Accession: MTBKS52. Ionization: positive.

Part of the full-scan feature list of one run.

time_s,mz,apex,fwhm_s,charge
795,182.972,5.9e1,10,-
795,241.890,3.5e1,3,-
796,143.965,5.0e1,18,-
796,141.003,3.2e1,13,-
796,158.969,4.2e1,16,-
796,137.973,1.6e1,6,-
797,115.968,3.1e1,31,-
798,223.992,3.3e1,3,-
799,774.516,1.7e1,5,-
799,101.073,1.6e1,10,-
799,143.964,4.2e1,3,-
799,261.228,2.8e1,6,-
800,186.977,4.5e1,6,-
800,186.985,2.9e1,4,-
800,774.505,2.3e1,3,-
800,546.390,1.7e1,5,-
801,128.954,1.7e1,22,-
801,101.077,1.6e1,5,-
802,335.269,3.2e1,5,-
802,141.988,3.2e1,5,-
802,165.989,2.5e1,9,-
802,482.403,1.5e1,4,-
803,545.391,3.4e1,7,-
803,145.959,2.8e1,8,-
803,144.984,1.4e1,4,-
803,243.890,2.3e1,9,-
804,354.282,3.6e1,4,-
804,140.999,3.4e1,9,-
804,546.386,1.6e1,4,-
805,165.993,2.7e1,10,-
805,154.972,2.5e1,8,-
805,447.259,5.3e1,3,-
805,261.226,3.3e1,6,-
806,600.426,1.5e1,5,-
806,140.957,1.5e1,9,-
807,241.892,3.3e1,8,-
807,435.274,2.0e1,5,-
807,144.986,1.6e1,5,-
807,141.964,6.1e1,14,-
807,113.968,4.3e1,21,-
807,510.297,2.2e1,6,-
807,774.507,1.4e1,3,-
808,417.246,3.3e1,12,-
808,338.286,2.8e1,9,-
808,313.262,2.1e1,4,-
808,443.328,1.5e1,7,-
808,483.275,5.4e1,7,-
808,338.281,3.6e1,5,-
809,184.993,5.1e1,5,-
809,336.331,1.7e1,8,-
809,290.612,3.5e1,7,-
809,100.014,1.8e1,11,-
809,291.612,1.6e1,6,-
810,505.257,4.3e1,5,-
810,510.291,2.2e1,8,-
810,271.098,1.5e1,5,-
811,223.992,3.9e1,3,-
811,578.207,2.8e1,8,-
811,142.995,1.4e1,2,-
811,263.244,1.8e1,4,-
811,443.345,1.8e1,6,-
812,492.283,2.6e1,2,-
812,269.098,1.9e1,7,-
812,464.711,1.9e1,6,-
812,529.395,4.6e1,11,-
812,888.546,2.8e1,5,-
812,335.272,1.5e1,4,-
813,473.270,6.5e1,15,1
813,483.278,5.5e1,8,-
813,115.966,2.7e1,11,-
813,615.409,1.8e1,4,-
814,302.986,3.2e1,12,-
814,464.218,2.8e1,8,-
814,536.187,2.2e1,5,-
814,530.405,2.1e1,11,-
814,145.959,1.8e1,7,-
814,137.968,1.8e1,6,-
814,531.281,1.5e1,4,-
814,291.116,1.5e1,8,-
815,965.545,2.8e1,8,-
815,443.337,1.7e1,5,-
815,141.003,4.3e1,5,-
815,537.200,3.8e1,15,-
815,338.281,2.7e1,7,-
816,541.193,2.9e1,7,-
816,300.982,2.8e1,5,-
816,290.614,4.3e1,5,-
816,633.422,2.7e1,7,-
816,144.989,1.5e1,6,-
816,511.235,1.5e1,4,-
817,505.263,6.4e1,12,-
817,291.617,1.8e1,6,-
818,270.100,3.7e1,16,-
818,578.200,2.3e1,16,-
818,536.196,1.9e1,5,-
818,113.966,3.4e1,10,-
818,600.426,2.3e1,10,-
818,464.211,2.2e1,7,-
819,537.191,3.4e1,4,-
819,534.290,2.6e1,6,-
